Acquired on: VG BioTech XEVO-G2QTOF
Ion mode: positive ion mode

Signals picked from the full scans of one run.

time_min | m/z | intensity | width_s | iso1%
7.35 | 110.020 | 2.9e2 | 3 | -
7.35 | 265.166 | 2.1e2 | 2 | -
7.35 | 537.189 | 1.4e2 | 2 | -
7.36 | 583.227 | 2.0e2 | 1 | -
7.36 | 611.167 | 1.4e2 | 1 | -
7.36 | 139.987 | 1.9e2 | 3 | -
7.36 | 225.169 | 1.5e2 | 8 | -
7.37 | 285.181 | 2.0e2 | 5 | -
7.37 | 500.239 | 1.7e2 | 3 | -
7.38 | 499.222 | 4.1e2 | 6 | -
7.38 | 295.227 | 1.7e2 | 6 | -
7.39 | 527.244 | 7.9e2 | 6 | -
7.39 | 471.272 | 7.6e2 | 6 | 41
7.39 | 169.087 | 6.1e2 | 8 | -
7.39 | 284.616 | 5.5e2 | 5 | -
7.39 | 312.206 | 4.2e2 | 4 | -
7.39 | 532.326 | 2.4e2 | 7 | -
7.39 | 504.299 | 1.8e2 | 7 | -
7.39 | 275.179 | 1.5e2 | 4 | -
7.39 | 112.521 | 1.4e2 | 5 | -
7.40 | 471.278 | 7.9e2 | 7 | 39
7.40 | 285.114 | 3.2e2 | 4 | -
7.40 | 285.189 | 2.9e2 | 5 | -
7.43 | 142.120 | 2.4e2 | 9 | -
7.43 | 153.128 | 2.2e2 | 5 | -
7.44 | 158.961 | 5.7e2 | 30 | -
7.44 | 509.233 | 5.6e2 | 6 | 27
7.44 | 423.290 | 4.1e2 | 4 | -
7.44 | 130.007 | 3.1e2 | 8 | -
7.44 | 90.504 | 2.2e2 | 6 | -
7.44 | 979.499 | 1.8e2 | 3 | -
7.44 | 110.017 | 1.3e2 | 6 | -
7.45 | 488.292 | 6.4e2 | 4 | -
7.45 | 516.330 | 5.6e2 | 4 | -
7.46 | 489.311 | 2.5e2 | 4 | -
7.48 | 509.224 | 2.8e2 | 3 | -
7.48 | 517.340 | 1.5e2 | 3 | -
7.48 | 182.962 | 1.4e2 | 7 | -
7.48 | 433.231 | 1.4e2 | 3 | -
7.49 | 111.521 | 2.5e2 | 11 | -
7.49 | 91.502 | 1.5e2 | 4 | -
7.49 | 608.281 | 1.4e2 | 2 | -
7.50 | 516.339 | 4.1e2 | 3 | -
7.50 | 519.250 | 1.7e2 | 3 | -
7.50 | 580.325 | 1.5e2 | 3 | -
7.50 | 224.164 | 6.8e2 | 2 | -
7.50 | 251.200 | 2.4e2 | 5 | -
7.50 | 1004.308 | 2.3e2 | 3 | 79
7.50 | 437.267 | 1.8e2 | 4 | -
7.50 | 225.164 | 1.5e2 | 2 | -
7.50 | 455.269 | 1.4e2 | 2 | -
7.50 | 387.177 | 3.1e2 | 2 | 40
7.50 | 130.004 | 2.8e2 | 3 | -
7.50 | 90.508 | 2.8e2 | 10 | -
7.50 | 178.052 | 1.3e2 | 1 | -
7.51 | 186.982 | 1.4e2 | 2 | -
7.51 | 163.041 | 1.8e2 | 3 | -
7.51 | 171.140 | 1.5e2 | 4 | -
7.52 | 674.361 | 3.1e2 | 2 | -
7.52 | 1004.566 | 2.5e2 | 1 | -
7.52 | 405.283 | 2.5e2 | 3 | -
7.52 | 113.016 | 2.3e2 | 1 | -
7.52 | 509.240 | 1.6e2 | 3 | -
7.52 | 504.305 | 1.5e2 | 4 | -
7.52 | 608.275 | 1.8e2 | 8 | -
7.52 | 519.239 | 1.6e2 | 1 | -
7.52 | 253.217 | 1.5e2 | 2 | -
7.52 | 163.036 | 2.1e2 | 3 | -
7.52 | 94.043 | 1.7e2 | 2 | -
7.52 | 295.225 | 1.6e2 | 4 | -
7.53 | 149.021 | 3.2e2 | 1 | -
7.53 | 267.167 | 2.8e2 | 3 | -
7.53 | 516.329 | 2.1e2 | 3 | -
7.53 | 441.291 | 2.6e2 | 2 | -
7.53 | 423.294 | 2.6e2 | 2 | -
7.53 | 130.049 | 1.6e2 | 6 | -
7.54 | 149.928 | 1.5e2 | 5 | -
7.55 | 674.380 | 3.4e2 | 2 | -
7.55 | 147.931 | 1.5e2 | 13 | -
7.55 | 471.270 | 2.5e2 | 6 | -
7.55 | 153.126 | 1.7e2 | 5 | -
7.55 | 830.568 | 1.4e2 | 4 | -
7.56 | 479.261 | 6.4e2 | 6 | 38
7.56 | 139.987 | 2.7e2 | 8 | -
7.56 | 486.286 | 2.4e2 | 5 | -
7.56 | 328.132 | 2.3e2 | 6 | -
7.56 | 515.277 | 2.2e2 | 5 | -
7.56 | 507.218 | 2.2e2 | 4 | -
7.56 | 433.233 | 1.7e2 | 5 | -
7.56 | 188.959 | 1.5e2 | 5 | -
7.59 | 306.617 | 1.5e2 | 4 | 61
7.59 | 267.173 | 6.0e2 | 5 | 24
7.59 | 327.128 | 3.1e2 | 8 | -
7.59 | 560.331 | 2.7e2 | 3 | -
7.59 | 327.629 | 2.2e2 | 5 | -
7.60 | 532.330 | 3.3e2 | 5 | -
7.60 | 486.277 | 1.8e2 | 4 | -
7.60 | 552.239 | 1.8e2 | 5 | -
7.61 | 499.279 | 3.4e2 | 5 | -
7.61 | 717.380 | 1.7e2 | 4 | 69
7.61 | 521.255 | 1.3e2 | 3 | -
7.61 | 128.951 | 1.3e2 | 4 | -
7.61 | 553.235 | 4.2e2 | 7 | -
7.61 | 110.019 | 2.3e2 | 2 | -
7.61 | 674.368 | 2.2e2 | 2 | -
7.61 | 195.994 | 1.5e2 | 4 | -
7.61 | 141.957 | 1.4e2 | 5 | -
7.62 | 480.254 | 2.0e2 | 5 | -
7.62 | 130.964 | 2.0e2 | 2 | -
7.62 | 147.928 | 1.9e2 | 3 | -
7.62 | 139.985 | 1.7e2 | 2 | -
7.62 | 182.965 | 1.4e2 | 1 | -
7.63 | 1003.335 | 1.9e2 | 3 | -
7.63 | 531.318 | 1.7e2 | 3 | -
7.63 | 437.272 | 1.6e2 | 2 | -
7.63 | 242.283 | 2.6e2 | 4 | -
7.63 | 499.271 | 2.5e2 | 5 | -
7.63 | 478.260 | 1.3e2 | 2 | -
7.64 | 143.039 | 1.8e2 | 9 | -
7.64 | 153.126 | 1.8e2 | 2 | -
7.64 | 110.022 | 1.7e2 | 4 | -
7.64 | 283.168 | 1.8e2 | 4 | -
7.64 | 147.931 | 1.3e2 | 2 | -
7.65 | 436.259 | 5.8e2 | 2 | -
7.65 | 1003.577 | 3.0e2 | 4 | -
7.65 | 533.311 | 1.6e2 | 4 | -
7.66 | 454.261 | 1.7e2 | 2 | -
7.66 | 327.134 | 1.6e2 | 3 | -
7.67 | 417.243 | 7.3e2 | 4 | -
7.67 | 517.336 | 4.5e2 | 3 | -
7.67 | 311.202 | 3.4e2 | 4 | -
7.67 | 453.264 | 6.2e2 | 7 | -
7.67 | 142.126 | 1.6e2 | 3 | -
7.67 | 279.169 | 1.4e2 | 3 | -
7.69 | 269.210 | 2.0e2 | 4 | -
7.69 | 149.929 | 1.5e2 | 6 | -
7.69 | 454.268 | 1.4e2 | 2 | -
7.70 | 1003.318 | 3.1e2 | 4 | -
7.70 | 514.320 | 2.0e2 | 5 | -
7.70 | 225.167 | 1.6e2 | 3 | -
7.70 | 514.311 | 1.6e2 | 4 | -
7.71 | 516.327 | 5.2e2 | 2 | -
7.71 | 128.106 | 1.8e2 | 14 | -
7.74 | 156.991 | 2.0e2 | 3 | -
7.74 | 507.206 | 1.4e2 | 5 | -
7.74 | 224.164 | 6.5e2 | 3 | -
7.74 | 471.279 | 3.4e2 | 7 | -
7.75 | 267.173 | 7.0e2 | 7 | 23
7.75 | 497.278 | 2.7e2 | 4 | -
7.75 | 90.506 | 2.4e2 | 11 | -
7.75 | 1003.845 | 1.7e2 | 5 | -
7.75 | 437.265 | 1.6e2 | 3 | -
7.75 | 471.271 | 3.9e2 | 6 | -
7.75 | 110.018 | 2.6e2 | 6 | -
7.75 | 293.211 | 1.3e2 | 2 | -
7.76 | 1003.061 | 1.4e2 | 3 | -
7.76 | 281.249 | 2.7e2 | 2 | -
7.76 | 153.128 | 2.2e2 | 4 | -
7.76 | 516.348 | 2.2e2 | 5 | -
7.76 | 112.518 | 1.9e2 | 5 | -
7.76 | 171.146 | 1.9e2 | 8 | -
7.76 | 802.859 | 1.4e2 | 2 | -
7.77 | 158.958 | 4.1e2 | 3 | -
7.77 | 265.162 | 2.8e2 | 2 | -
7.77 | 488.296 | 2.5e2 | 3 | -
7.77 | 417.243 | 2.4e2 | 2 | -
7.77 | 186.984 | 2.0e2 | 3 | -
7.77 | 190.953 | 1.5e2 | 5 | -
7.77 | 158.001 | 4.3e2 | 3 | -
7.77 | 265.155 | 2.7e2 | 3 | -
7.77 | 113.014 | 1.9e2 | 3 | -
7.77 | 467.253 | 1.4e2 | 4 | -
7.77 | 182.960 | 1.3e2 | 3 | -
7.78 | 293.195 | 1.5e2 | 2 | -
7.79 | 90.502 | 1.8e2 | 3 | -
7.79 | 1003.305 | 1.6e2 | 2 | -
7.79 | 269.212 | 2.5e2 | 5 | -
7.80 | 525.223 | 4.1e2 | 4 | -
7.80 | 184.987 | 3.9e2 | 4 | -
7.80 | 142.122 | 3.4e2 | 13 | -
7.80 | 532.323 | 3.3e2 | 4 | -
7.80 | 169.087 | 2.6e2 | 4 | -
7.80 | 110.021 | 2.4e2 | 1 | -
7.80 | 453.246 | 3.1e2 | 3 | -
7.80 | 149.929 | 1.6e2 | 2 | -
7.81 | 128.108 | 1.7e2 | 3 | -
7.81 | 1003.320 | 2.0e2 | 2 | 87
7.81 | 102.012 | 1.5e2 | 2 | -
7.81 | 281.254 | 1.4e2 | 2 | -
7.82 | 176.090 | 1.7e2 | 4 | -
7.83 | 163.039 | 1.6e2 | 5 | -
7.83 | 295.223 | 1.8e2 | 2 | -
7.83 | 139.984 | 1.4e2 | 1 | -
7.84 | 158.002 | 5.1e2 | 10 | -
7.84 | 190.958 | 1.3e2 | 6 | -
7.84 | 90.506 | 3.5e2 | 6 | -
7.84 | 433.229 | 3.1e2 | 2 | -
7.84 | 169.082 | 2.5e2 | 1 | -
7.84 | 269.207 | 2.2e2 | 2 | -
7.84 | 281.247 | 1.9e2 | 3 | -
